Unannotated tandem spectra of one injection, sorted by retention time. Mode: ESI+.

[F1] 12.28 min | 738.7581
Low abundance (up to 8%):
351.2256 / 380.2451 / 409.2650 / 435.2849 / 438.2878 / 438.7890 / 447.2907 / 454.9695 / 467.3089 / 474.3147 / 493.6591 / 496.3277 / 496.8334 / 525.3462 / 525.8575 / 554.3754 / 554.8721 / 583.3907 / 612.4175 / 641.4426 / 641.9366 / 670.9609 / 699.4811 / 723.9927 / 724.2446 / 724.4952 / 724.7431
Abundant (over 33%):
738.7573

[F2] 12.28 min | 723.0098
Less abundant (8 to 33%):
679.4609
Abundant (over 33%):
117.0915 / 175.1317 / 313.2000 / 380.2475 / 389.2517 / 409.2668 / 438.2911 / 438.7914 / 447.2944 / 454.9645 / 467.3096 / 467.8129 / 496.3307 / 496.8323 / 525.3501 / 525.8514 / 554.3735 / 554.8746 / 583.3893 / 583.8972 / 612.4116 / 612.9226 / 641.4360 / 641.9359 / 670.4511 / 685.4387 / 699.4675

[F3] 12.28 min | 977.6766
Low abundance (up to 8%):
117.0918 / 157.1273 / 247.8306 / 409.2657 / 438.2910 / 467.3057 / 496.3283 / 496.8271 / 525.3517 / 525.8478 / 554.3699 / 554.8784 / 555.3808 / 612.4163 / 612.9199 / 641.4366 / 641.9366 / 670.4579 / 670.9650 / 699.4717 / 728.4976 / 957.6568 / 958.3378 / 958.6665 / 975.6895
Less abundant (8 to 33%):
583.3924 / 957.9954
Abundant (over 33%):
977.6777

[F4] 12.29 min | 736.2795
Abundant (over 33%):
380.2479 / 409.2667 / 435.2850 / 438.2873 / 438.7899 / 447.2900 / 454.9697 / 467.3077 / 473.9826 / 493.3271 / 496.3297 / 496.8351 / 525.3492 / 525.8484 / 554.3749 / 554.8743 / 583.3968 / 583.8982 / 612.4171 / 641.4315 / 641.9368 / 670.4554 / 670.9582 / 699.4752 / 699.9786 / 724.2495 / 724.4965 / 728.5021

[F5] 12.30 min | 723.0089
Abundant (over 33%):
380.2472 / 380.7513 / 389.2521 / 409.2653 / 415.9410 / 438.2829 / 447.2989 / 467.3116 / 467.8128 / 493.6649 / 496.3319 / 496.8349 / 525.3521 / 525.8538 / 554.3688 / 554.8726 / 583.3895 / 583.8956 / 612.4152 / 612.9175 / 641.4330 / 641.9353 / 670.4584 / 670.9597 / 679.4680 / 685.4396 / 699.4761 / 699.9810

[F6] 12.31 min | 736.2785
Abundant (over 33%):
380.2455 / 389.2514 / 396.9295 / 409.2672 / 409.7690 / 415.9408 / 438.2910 / 438.7891 / 454.9691 / 467.3088 / 473.9789 / 493.3308 / 496.3306 / 525.3483 / 525.8543 / 554.3704 / 554.8762 / 583.3911 / 583.8921 / 612.4148 / 612.9158 / 641.4349 / 641.9406 / 670.4615 / 699.4763 / 699.9786 / 724.2465 / 728.4986

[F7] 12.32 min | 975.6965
Less abundant (8 to 33%):
157.1229 / 186.1233 / 215.1446 / 438.7929 / 447.2959 / 496.8379 / 958.3281
Abundant (over 33%):
117.0909 / 409.2711 / 438.2921 / 467.3113 / 496.3271 / 525.3477 / 554.3717 / 554.8716 / 555.3823 / 583.3906 / 612.4204 / 612.9147 / 641.4352 / 641.9316 / 670.4587 / 670.9571 / 699.9814 / 728.4984 / 957.6711 / 957.9966 / 969.6644

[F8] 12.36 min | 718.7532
Less abundant (8 to 33%):
584.3947
Abundant (over 33%):
99.0804 / 117.0908 / 351.2257 / 380.2455 / 380.7547 / 409.2692 / 415.9439 / 435.2880 / 438.2886 / 438.7867 / 447.2914 / 467.3063 / 467.8123 / 473.9862 / 474.3138 / 487.3202 / 496.3318 / 496.8276 / 525.3501 / 525.8548 / 554.3717 / 583.3947 / 583.8937 / 612.4172 / 641.4346 / 670.4567 / 679.4694

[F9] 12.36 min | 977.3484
Low abundance (up to 8%):
99.0816 / 115.0783 / 157.1244 / 409.2695 / 438.2894 / 467.3099 / 496.3305 / 525.3561 / 554.3723 / 554.8759 / 583.3874 / 583.8918 / 612.4171 / 612.9229 / 641.4327 / 670.4568 / 670.9498 / 671.4531 / 699.4780 / 699.9789 / 757.5151 / 795.5480 / 911.6271 / 957.6558 / 958.0020 / 958.3334 / 969.6660
Abundant (over 33%):
977.3471

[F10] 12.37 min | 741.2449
Low abundance (up to 8%):
467.3067 / 583.8942 / 723.9950 / 724.2455 / 724.4980 / 724.7421 / 738.8979
Less abundant (8 to 33%):
739.5112
Abundant (over 33%):
738.5063 / 738.7565 / 739.0084 / 739.2595

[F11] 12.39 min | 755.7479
Low abundance (up to 8%):
724.4935 / 724.7452 / 739.7575 / 740.4634
Less abundant (8 to 33%):
724.2451 / 739.5051 / 753.5229
Abundant (over 33%):
738.5007 / 738.7585 / 739.0040 / 739.2554

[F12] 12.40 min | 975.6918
Less abundant (8 to 33%):
679.4567
Abundant (over 33%):
99.0806 / 175.1339 / 380.2392 / 409.2689 / 438.2877 / 438.7942 / 467.3094 / 467.8116 / 496.3286 / 496.8332 / 525.3502 / 525.8461 / 554.3770 / 554.8750 / 583.9005 / 612.4155 / 612.9172 / 641.4373 / 641.9332 / 670.4542 / 670.9535 / 699.4776 / 728.5032 / 957.6610 / 957.9999 / 958.3404 / 969.6562

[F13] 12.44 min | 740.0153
Low abundance (up to 8%):
380.2493 / 396.9293 / 409.2670 / 409.7713 / 415.9413 / 438.2886 / 438.7922 / 467.3077 / 467.8092 / 493.3269 / 496.3325 / 496.8294 / 525.3516 / 525.8542 / 554.3720 / 554.8741 / 583.3972 / 612.4126 / 612.9170 / 641.4342 / 641.9366 / 670.4556 / 723.9962 / 724.2480 / 724.4963 / 724.7520 / 740.0099
Abundant (over 33%):
738.5070

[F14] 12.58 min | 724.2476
Low abundance (up to 8%):
380.2457 / 389.2463 / 409.2701 / 415.9440 / 435.2881 / 438.2890 / 438.7885 / 447.2970 / 467.3075 / 467.8154 / 473.9817 / 496.3276 / 496.8311 / 505.3393 / 525.3493 / 554.3680 / 554.8770 / 583.3938 / 583.8954 / 612.4149 / 612.9114 / 641.4327 / 641.9475 / 670.4555 / 670.9626 / 685.4404 / 686.4444
Abundant (over 33%):
724.2474

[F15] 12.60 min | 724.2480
Low abundance (up to 8%):
175.1341 / 233.1768 / 409.2680 / 415.9390 / 438.2895 / 438.7914 / 467.3114 / 473.9818 / 496.3310 / 496.8402 / 525.3561 / 525.8540 / 551.3601 / 554.3740 / 554.8774 / 570.7142 / 583.3944 / 583.9008 / 612.4226 / 612.9187 / 621.4230 / 641.4325 / 641.9419 / 670.9570 / 685.4352 / 686.4390 / 699.4811
Abundant (over 33%):
724.2487

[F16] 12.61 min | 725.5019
Low abundance (up to 8%):
117.0920 / 351.2264 / 371.2422 / 380.2472 / 389.2520 / 409.2673 / 409.7718 / 438.2870 / 467.3076 / 467.8145 / 474.3102 / 493.3304 / 496.3356 / 496.8362 / 525.3491 / 545.3657 / 554.3740 / 583.3971 / 583.9004 / 612.4104 / 641.4409 / 642.4412 / 670.4621 / 670.9547 / 686.4452
Less abundant (8 to 33%):
685.4366 / 725.4948
Abundant (over 33%):
723.9982

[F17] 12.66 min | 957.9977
Low abundance (up to 8%):
99.0801 / 117.0925 / 175.1323 / 186.1249 / 380.2512 / 438.2927 / 447.2949 / 467.3085 / 496.3330 / 525.3575 / 525.8565 / 554.3661 / 554.8696 / 555.3870 / 583.3926 / 584.3993 / 612.4184 / 612.9172 / 613.4100 / 641.4335 / 670.4446 / 699.9965 / 728.4990 / 728.9940 / 737.5091 / 911.6420 / 954.8989
Abundant (over 33%):
957.9997

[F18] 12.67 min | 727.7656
Low abundance (up to 8%):
108.0873 / 380.2442 / 409.2680 / 438.2886 / 447.2869 / 467.3114 / 493.3282 / 496.3269 / 525.3522 / 525.8598 / 554.3766 / 583.3896 / 583.8872 / 686.4399 / 725.1477 / 725.3392 / 725.6448 / 725.7535 / 726.1608
Less abundant (8 to 33%):
685.4422 / 723.9982 / 725.0010 / 725.2543 / 725.5004 / 725.8271
Abundant (over 33%):
724.2473 / 724.4993 / 724.7478

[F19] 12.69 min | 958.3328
Low abundance (up to 8%):
87.0461 / 108.0862 / 175.1335 / 186.1257 / 351.2239 / 371.2351 / 409.2638 / 438.2985 / 467.3098 / 467.8134 / 496.3287 / 496.8277 / 525.3527 / 525.8587 / 554.3718 / 583.3889 / 612.4189 / 621.4226 / 641.4354 / 641.9456 / 670.4550 / 699.4742 / 699.9864 / 728.4992 / 854.5997 / 956.3406 / 956.6868
Abundant (over 33%):
958.3342

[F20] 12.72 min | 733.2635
Abundant (over 33%):
186.1248 / 380.2474 / 389.2513 / 396.9264 / 409.2678 / 409.7674 / 415.9386 / 416.2750 / 435.2898 / 438.2888 / 447.2969 / 454.9697 / 467.3097 / 473.9826 / 474.3195 / 493.3250 / 496.3289 / 525.3477 / 525.8520 / 532.0187 / 554.3741 / 554.8742 / 583.3918 / 583.8978 / 612.4171 / 612.9168 / 641.4353 / 728.5007

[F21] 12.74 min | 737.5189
Abundant (over 33%):
380.2472 / 389.2531 / 409.2679 / 415.9414 / 438.2916 / 438.7912 / 447.2964 / 467.3071 / 473.9809 / 474.3162 / 493.3289 / 496.3281 / 496.8360 / 512.6727 / 525.3517 / 525.8585 / 554.3748 / 554.8749 / 583.3936 / 583.8960 / 612.4155 / 612.9179 / 641.4376 / 641.9391 / 670.4601 / 670.9585 / 699.4828 / 699.9801

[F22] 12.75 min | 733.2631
Abundant (over 33%):
117.0907 / 380.2472 / 409.2680 / 415.9416 / 416.2740 / 435.2888 / 438.2877 / 454.9673 / 467.3092 / 467.8106 / 473.9813 / 474.3162 / 493.3290 / 496.3340 / 496.8322 / 512.6755 / 513.0119 / 525.3519 / 525.8560 / 532.0251 / 554.3759 / 583.3924 / 583.8969 / 612.4132 / 641.4346 / 641.9395 / 670.4598 / 670.9566

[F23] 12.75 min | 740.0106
Low abundance (up to 8%):
380.2465 / 409.2689 / 435.2888 / 438.2892 / 467.3104 / 467.8162 / 496.3295 / 496.8348 / 525.3516 / 525.8533 / 554.3729 / 554.8770 / 583.3925 / 583.8923 / 612.4131 / 612.9184 / 641.4359 / 641.9349 / 670.4540 / 670.9578 / 699.4771 / 728.5011 / 737.5029 / 740.0146
Abundant (over 33%):
738.5075

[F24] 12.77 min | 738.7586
Low abundance (up to 8%):
117.0915 / 313.1999 / 380.2456 / 409.2687 / 415.9396 / 435.2872 / 438.2896 / 467.3105 / 473.9786 / 474.3181 / 496.3307 / 496.8343 / 512.6772 / 525.3528 / 525.8546 / 554.3738 / 554.8715 / 583.3913 / 583.8986 / 612.4174 / 612.9157 / 641.4339 / 641.9374 / 670.4554 / 670.9586 / 699.4774 / 728.9990
Abundant (over 33%):
738.7584

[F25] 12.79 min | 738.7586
Low abundance (up to 8%):
380.2459 / 409.2686 / 415.9395 / 435.2868 / 438.2923 / 438.7910 / 447.2960 / 454.9667 / 467.3104 / 493.6613 / 496.3315 / 496.8318 / 525.3526 / 525.8511 / 554.3719 / 554.8760 / 583.3937 / 583.8964 / 612.4149 / 612.9146 / 641.4349 / 641.9367 / 670.4565 / 670.9579 / 699.4809 / 728.4965 / 729.0014
Abundant (over 33%):
738.7585

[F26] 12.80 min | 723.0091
Less abundant (8 to 33%):
108.0824 / 396.9235 / 429.2823 / 439.2953 / 473.9830 / 525.3576 / 585.4862 / 586.4846 / 609.7442 / 612.9119
Abundant (over 33%):
117.0926 / 380.2454 / 389.2510 / 409.2706 / 415.9431 / 438.2898 / 447.2915 / 467.3208 / 467.8117 / 505.3297 / 554.3671 / 583.4023 / 583.8945 / 612.4131 / 641.4290 / 641.9425 / 670.4663 / 685.4413

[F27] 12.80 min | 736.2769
Abundant (over 33%):
380.2468 / 409.2681 / 409.7709 / 415.9402 / 416.2746 / 435.2880 / 438.2874 / 454.9688 / 467.3111 / 467.8108 / 473.9834 / 474.3171 / 493.3297 / 496.3296 / 496.8338 / 525.3513 / 525.8549 / 554.3738 / 554.8768 / 583.3951 / 583.8961 / 612.4144 / 612.9202 / 641.4358 / 641.9379 / 670.4584 / 670.9621 / 699.4780

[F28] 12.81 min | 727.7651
Low abundance (up to 8%):
117.0889 / 137.1053 / 175.1321 / 409.2675 / 438.2914 / 447.2982 / 458.3041 / 467.3088 / 493.3310 / 496.3311 / 505.3392 / 525.3566 / 554.3682 / 583.4020 / 583.8906 / 612.4169 / 641.4312 / 686.4436 / 725.1483 / 725.4380
Less abundant (8 to 33%):
685.4391 / 723.9974 / 724.9966 / 725.2500 / 725.4943
Abundant (over 33%):
724.2491 / 724.4982 / 724.7494

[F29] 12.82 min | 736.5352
Abundant (over 33%):
380.2466 / 389.2543 / 409.2692 / 415.9421 / 435.2889 / 438.2884 / 438.7913 / 454.9720 / 467.3094 / 473.9829 / 474.3159 / 493.3265 / 493.6652 / 496.3326 / 496.8348 / 525.3530 / 525.8544 / 554.3741 / 554.8757 / 583.3947 / 583.8960 / 612.4160 / 612.9194 / 641.4374 / 641.9356 / 670.4582 / 699.4796 / 699.9832

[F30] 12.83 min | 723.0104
Less abundant (8 to 33%):
255.1576 / 351.2243 / 380.2401 / 380.7480 / 415.9388 / 435.2892 / 447.2982 / 467.3142 / 496.3309 / 496.8322 / 505.3310 / 525.3571 / 554.3721 / 554.8813 / 583.8962 / 612.9204 / 621.4091 / 670.4606 / 679.4647 / 686.4343 / 699.9918
Abundant (over 33%):
409.2691 / 435.9529 / 438.2866 / 493.6682 / 583.3912 / 641.4459 / 685.4403

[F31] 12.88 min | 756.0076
Low abundance (up to 8%):
226.9520 / 735.1622 / 738.6099 / 740.0095 / 753.2692 / 753.5247 / 753.7797
Less abundant (8 to 33%):
739.5146 / 739.7572 / 753.0115
Abundant (over 33%):
738.5092 / 738.7600 / 739.0079 / 739.2609

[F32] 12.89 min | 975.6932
Less abundant (8 to 33%):
157.1240 / 175.1346 / 447.2967 / 496.8333
Abundant (over 33%):
380.2506 / 409.2702 / 438.2898 / 467.3095 / 467.8104 / 496.3333 / 525.3515 / 525.8540 / 554.3707 / 554.8765 / 583.3885 / 583.8991 / 612.4140 / 612.9169 / 641.4370 / 641.9365 / 670.4587 / 670.9575 / 699.4796 / 699.9876 / 729.0067 / 757.5164 / 795.5551 / 975.6875

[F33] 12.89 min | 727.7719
Low abundance (up to 8%):
215.1493 / 342.2206 / 371.2403 / 438.2929 / 454.9691 / 467.3094 / 473.9731 / 512.6895 / 525.3529 / 525.8618 / 554.3720 / 583.3913 / 612.4195 / 641.4309 / 670.4542 / 724.8189 / 725.5041 / 725.8317
Less abundant (8 to 33%):
409.2655 / 496.3294 / 685.4373 / 686.4451 / 723.9987 / 725.2458
Abundant (over 33%):
724.2504 / 724.4983 / 724.7492 / 725.0027

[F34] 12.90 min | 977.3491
Low abundance (up to 8%):
99.0816 / 438.2898 / 438.7943 / 467.3049 / 467.8137 / 496.3341 / 496.8307 / 525.3521 / 525.8523 / 554.3729 / 554.8740 / 583.3952 / 583.8967 / 612.4185 / 612.9186 / 641.4376 / 641.9357 / 670.4575 / 670.9592 / 699.4753 / 699.9808 / 728.4990 / 728.9982 / 757.5118 / 795.5511 / 975.3663 / 975.6781
Abundant (over 33%):
977.3473

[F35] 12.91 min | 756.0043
Low abundance (up to 8%):
724.2499 / 724.4885 / 740.0063 / 740.2790 / 753.0157 / 753.2736 / 753.5186 / 754.0196
Less abundant (8 to 33%):
739.5092 / 739.7607
Abundant (over 33%):
738.5085 / 738.7562 / 739.0101 / 739.2605

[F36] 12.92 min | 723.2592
Less abundant (8 to 33%):
273.1880 / 380.2496 / 380.7538 / 409.2719 / 435.2968 / 438.2872 / 447.2993 / 467.3152 / 467.8137 / 487.3260 / 493.3309 / 496.3263 / 496.8336 / 525.3503 / 525.8546 / 554.3760 / 554.8745 / 583.4017 / 612.4179 / 621.4212 / 686.4412
Abundant (over 33%):
612.9186 / 641.4343 / 685.4397

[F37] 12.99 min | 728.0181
Less abundant (8 to 33%):
137.1077 / 157.1210 / 175.1365 / 186.1275 / 342.2237 / 380.2435 / 438.2852 / 438.7902 / 467.2937 / 473.9800 / 487.3244 / 496.3283 / 525.8547 / 554.3742 / 583.3983 / 583.9028 / 612.9214 / 641.4355 / 641.9354 / 686.4456 / 687.4387 / 724.2496 / 725.1478 / 725.2436
Abundant (over 33%):
685.4338 / 724.4988 / 724.7501 / 724.9990

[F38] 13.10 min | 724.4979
Low abundance (up to 8%):
389.2550
Less abundant (8 to 33%):
108.0865 / 117.0909 / 166.1268 / 175.1332 / 186.1244 / 195.1499 / 215.1399 / 233.1751 / 273.1938 / 371.2388 / 438.2845 / 438.7874 / 447.2968 / 467.3082 / 467.8117 / 487.3262 / 496.3295 / 505.3300 / 525.3499 / 525.8463 / 554.3730 / 554.8811 / 583.3795 / 583.8975 / 685.4388 / 686.4415
Abundant (over 33%):
724.5023

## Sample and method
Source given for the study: food metagenome
Acquired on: maXis
Study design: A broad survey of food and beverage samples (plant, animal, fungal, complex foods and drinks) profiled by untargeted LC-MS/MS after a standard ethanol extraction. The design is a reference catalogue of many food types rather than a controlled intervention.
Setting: liquid
Material: beverage
Method: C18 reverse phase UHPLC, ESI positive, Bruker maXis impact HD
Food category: beverage_nonalcoholic
Extract: ethanol-water (9:1)
Study: GFOP - Food - Beverage - Data set 1
Tags: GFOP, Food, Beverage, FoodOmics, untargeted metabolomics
